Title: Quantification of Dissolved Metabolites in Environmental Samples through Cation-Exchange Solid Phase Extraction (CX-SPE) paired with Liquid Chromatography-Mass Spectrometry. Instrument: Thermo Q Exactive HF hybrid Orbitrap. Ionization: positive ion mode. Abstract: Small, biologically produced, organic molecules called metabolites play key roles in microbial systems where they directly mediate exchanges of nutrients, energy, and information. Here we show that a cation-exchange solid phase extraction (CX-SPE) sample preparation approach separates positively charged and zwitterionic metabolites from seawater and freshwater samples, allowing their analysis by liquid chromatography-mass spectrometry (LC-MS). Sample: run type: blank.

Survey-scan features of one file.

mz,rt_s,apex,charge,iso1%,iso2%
168.113,821,2.6e4,-,-,-
144.113,821,2.3e4,-,-,-
116.082,821,1.9e4,-,-,-
145.097,821,1.8e4,-,-,-
139.098,821,1.8e4,-,-,-
115.964,821,1.7e4,-,-,-
99.067,821,1.7e4,-,-,-
137.082,821,1.6e4,-,-,-
357.990,821,1.6e4,-,-,-
158.986,821,1.5e4,-,-,-
352.260,821,1.5e4,-,-,-
115.050,821,1.4e4,-,-,-
101.035,821,1.4e4,-,-,-
432.238,822,1.6e4,-,-,-
162.103,822,1.5e4,-,-,-
78.956,825,4.9e4,-,-,-
67.030,825,1.4e4,-,-,-
246.965,826,2.5e4,-,-,-
130.958,826,1.8e4,-,-,-
268.947,826,1.8e4,-,-,-
305.048,828,1.9e4,-,-,-
140.986,829,6.7e4,-,-,-
112.062,829,6.5e4,-,-,-
97.051,829,2.4e4,-,-,-
106.066,829,1.6e4,-,-,-
96.056,830,4.9e4,-,-,-
202.922,830,4.0e4,-,-,-
296.918,830,3.4e4,-,-,-
120.056,830,3.1e4,-,-,-
126.970,830,2.4e4,-,-,-
446.846,830,1.7e4,-,-,-
399.891,830,1.4e4,-,-,-
181.034,831,7.5e4,-,-,-
252.025,831,4.1e4,-,-,-
380.875,831,2.6e4,-,-,-
146.926,831,2.4e4,-,-,-
120.941,831,1.9e4,-,-,-
70.041,831,1.9e4,-,-,-
294.874,831,1.8e4,-,-,-
380.900,831,1.7e4,-,-,-
134.071,831,1.6e4,-,-,-
108.081,831,1.5e4,-,-,-
84.081,831,1.4e4,-,-,-
186.912,832,2.9e4,-,-,-
162.929,832,2.7e4,-,-,-
144.081,832,1.9e4,-,-,-
164.136,832,1.6e4,-,-,-
85.051,832,1.5e4,-,-,-
120.081,832,1.4e4,-,-,-
402.883,833,2.7e4,-,-,-
540.211,833,1.7e4,-,-,-
140.143,833,1.5e4,-,-,-
135.067,833,1.4e4,-,-,-
369.101,834,1.5e4,-,-,-
356.881,834,1.4e4,-,-,-
126.078,835,3.1e4,-,-,-
332.869,835,2.6e4,-,-,-
108.045,835,1.6e4,-,-,-
722.509,835,1.5e4,-,-,-
340.882,836,6.4e4,-,-,-
536.165,836,1.5e4,-,-,-
137.071,836,1.4e4,-,-,-
250.025,837,1.9e4,-,-,-
424.864,837,1.7e4,-,-,-
296.053,838,6.0e4,-,-,-
397.398,838,1.7e4,-,-,-
208.939,839,1.6e4,-,-,-
180.102,839,1.5e4,-,-,-
276.962,839,1.4e4,-,-,-
250.892,843,4.6e4,-,-,-
422.869,844,2.0e4,-,-,-
157.134,844,1.7e4,-,-,-
369.101,844,1.6e4,-,-,-
222.879,844,1.4e4,-,-,-
318.901,845,3.6e4,-,-,-
286.859,846,1.7e4,-,-,-
355.935,846,1.6e4,-,-,-
105.045,847,5.9e4,-,-,-
115.095,847,1.5e4,-,-,-
229.199,849,1.4e4,-,-,-
89.060,850,1.5e4,-,-,-
105.045,852,6.2e4,-,-,-
209.154,853,1.6e4,-,-,-
364.935,854,3.0e4,-,-,-
448.959,854,2.5e4,-,-,-
520.893,854,1.6e4,-,-,-
304.923,855,4.8e4,-,-,-
284.921,855,3.0e4,-,-,-
324.913,855,1.7e4,-,-,-
726.804,855,1.4e4,-,-,-
308.939,856,1.2e5,1,11,-
470.941,856,9.0e4,1,24,-
458.053,856,7.2e4,1,15,-
366.914,856,6.3e4,-,-,-
374.911,856,4.9e4,-,-,-
286.957,856,4.2e4,-,-,-
309.973,856,3.8e4,-,-,-
326.905,856,2.7e4,-,-,-
480.035,856,2.2e4,-,-,-
352.929,856,1.8e4,-,-,-
